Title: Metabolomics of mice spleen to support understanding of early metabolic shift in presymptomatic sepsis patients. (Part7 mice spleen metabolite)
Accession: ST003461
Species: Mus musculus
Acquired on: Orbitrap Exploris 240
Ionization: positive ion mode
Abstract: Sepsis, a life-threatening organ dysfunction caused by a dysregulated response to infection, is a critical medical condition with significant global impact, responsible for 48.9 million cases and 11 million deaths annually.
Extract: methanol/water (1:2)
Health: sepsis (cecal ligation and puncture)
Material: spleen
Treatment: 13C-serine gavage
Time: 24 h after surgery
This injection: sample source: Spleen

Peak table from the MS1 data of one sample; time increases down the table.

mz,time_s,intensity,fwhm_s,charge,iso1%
796.604,446,2.6e6,4,-,-
796.334,446,2.5e6,3,1,37
556.407,446,2.4e6,3,-,-
862.902,446,2.2e6,2,-,-
828.387,446,2.2e6,5,-,-
796.373,446,2.2e6,3,-,-
350.181,446,2.2e6,3,-,-
796.489,446,2.2e6,3,-,-
828.266,446,2.1e6,2,-,-
828.427,446,2.0e6,3,-,-
739.669,446,1.9e6,3,-,-
739.740,446,1.9e6,3,-,-
766.878,446,1.8e6,4,-,-
796.411,446,1.8e6,4,-,-
862.819,446,1.6e6,3,-,-
828.188,446,1.3e6,4,-,-
862.947,446,9.3e5,3,-,-
739.489,446,8.8e5,3,-,-
796.722,446,8.8e5,5,2,66
830.423,446,8.0e5,6,-,-
829.066,446,6.2e5,4,-,-
796.834,446,5.1e5,4,-,-
796.565,446,3.1e6,3,-,-
766.915,446,3.1e6,3,-,-
767.026,446,2.8e6,3,-,-
796.527,446,2.5e6,3,-,-
828.347,446,2.3e6,2,-,-
767.174,446,2.1e6,4,-,-
828.227,446,2.0e6,4,-,-
828.307,446,1.7e6,3,-,-
767.138,446,1.6e6,3,-,-
796.643,446,1.6e6,3,-,-
796.295,446,1.6e6,3,-,-
862.779,446,1.4e6,4,-,-
798.410,446,1.4e6,3,-,-
862.653,446,1.4e6,5,-,-
767.802,446,1.4e6,3,-,-
739.598,446,1.1e6,4,-,-
828.107,446,1.1e6,3,-,-
828.467,446,1.0e6,5,-,-
739.632,446,9.1e5,3,-,-
900.072,446,8.0e5,3,-,-
862.570,446,5.8e5,3,-,-
651.753,447,3.3e6,3,-,-
814.439,447,2.7e6,3,-,-
652.555,447,2.5e6,2,-,-
862.736,447,1.6e6,3,-,-
767.212,447,1.2e6,4,-,-
773.635,447,7.0e5,3,-,-
857.443,447,4.8e5,4,-,-
807.445,448,2.7e6,3,3,160
132.958,448,2.3e6,490,-,-
606.087,448,1.7e6,2,-,-
942.180,448,1.7e6,3,3,158
309.227,448,1.6e6,5,-,-
606.338,448,1.0e6,2,-,-
829.189,448,1.0e6,4,-,-
773.840,448,7.8e5,3,-,-
645.201,448,5.9e5,3,-,-
770.635,450,2.9e6,3,-,-
642.364,450,2.8e6,3,1,25
643.033,450,2.6e6,3,-,-
771.637,450,2.4e6,3,-,-
563.510,450,3.3e6,3,-,-
563.710,450,1.9e6,3,-,-
709.129,450,1.8e6,3,2,61
202.078,450,1.8e6,15,-,-
717.114,450,1.7e6,3,2,74
716.863,450,1.5e6,3,2,98
78.238,450,1.3e6,3,-,-
945.169,450,1.2e6,3,-,-
708.879,450,1.2e6,3,2,126
945.504,450,9.8e5,3,-,-
963.544,450,8.4e5,3,-,-
167.107,450,5.4e5,9,-,-
225.043,450,3.2e5,10,-,-
965.743,451,2.1e6,3,-,-
965.494,451,1.8e6,3,2,83
856.800,451,8.6e5,5,-,-
155.107,452,7.0e5,7,-,-
293.196,452,5.8e5,3,-,-
212.165,453,1.2e6,3,-,-
300.278,453,5.4e5,3,-,-
158.027,454,1.3e6,3,-,-
236.072,454,1.2e6,3,-,-
392.233,454,9.7e5,2,-,-
197.152,454,7.8e5,3,-,-
109.065,454,5.8e5,3,-,-
83.086,454,5.2e5,3,-,-
151.112,454,3.8e5,5,-,-
214.180,455,2.1e6,3,-,-
268.188,455,8.5e5,3,-,-
891.489,455,7.5e5,3,3,91
236.162,455,7.4e5,3,-,-
369.152,456,3.3e6,3,-,-
287.149,456,2.1e6,3,-,-
347.170,456,1.1e6,3,-,-
227.127,456,3.0e5,10,-,-
207.138,456,1.4e6,3,-,-
203.128,457,9.8e5,3,-,-
